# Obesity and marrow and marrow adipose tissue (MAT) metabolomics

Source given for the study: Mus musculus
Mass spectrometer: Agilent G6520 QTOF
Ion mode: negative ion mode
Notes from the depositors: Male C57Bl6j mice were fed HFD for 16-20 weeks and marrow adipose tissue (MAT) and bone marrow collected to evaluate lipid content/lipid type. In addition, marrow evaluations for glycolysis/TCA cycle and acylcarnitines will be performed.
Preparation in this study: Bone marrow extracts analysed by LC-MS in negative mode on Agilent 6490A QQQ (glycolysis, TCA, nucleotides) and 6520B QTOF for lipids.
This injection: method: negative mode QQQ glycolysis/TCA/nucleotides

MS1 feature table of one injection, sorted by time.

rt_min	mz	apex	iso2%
3.01	481.216	9.8e2	-
3.01	669.333	8.5e2	-
3.03	401.195	1.5e3	-
3.03	563.290	1.4e3	-
3.03	537.264	1.3e3	-
3.03	697.351	1.3e3	-
3.03	470.258	1.3e3	-
3.03	553.270	1.2e3	-
3.03	427.201	7.9e2	-
3.05	529.279	1.6e3	-
3.05	415.193	1.5e3	-
3.05	303.231	1.4e3	-
3.05	443.224	1.2e3	-
3.05	457.225	1.2e3	-
3.05	653.330	1.0e3	-
3.05	472.245	9.0e2	-
3.05	437.182	8.8e2	-
3.05	543.273	8.7e2	-
3.06	515.276	1.7e3	-
3.06	195.037	1.1e3	-
3.06	611.301	9.1e2	-
3.06	271.228	8.5e2	-
3.06	372.142	8.5e2	-
3.06	655.329	8.3e2	-
3.06	520.268	8.2e2	-
3.06	155.948	8.0e2	-
3.08	549.274	1.6e3	-
3.08	581.286	1.5e3	-
3.08	420.203	1.4e3	-
3.08	423.185	1.3e3	-
3.08	552.277	1.3e3	-
3.08	579.295	1.3e3	-
3.08	446.238	1.2e3	-
3.08	587.323	9.7e2	-
3.08	409.169	9.2e2	-
3.10	275.108	1.6e3	-
3.10	479.237	1.5e3	-
3.10	429.208	1.1e3	-
3.10	665.348	1.0e3	-
3.10	637.338	9.4e2	-
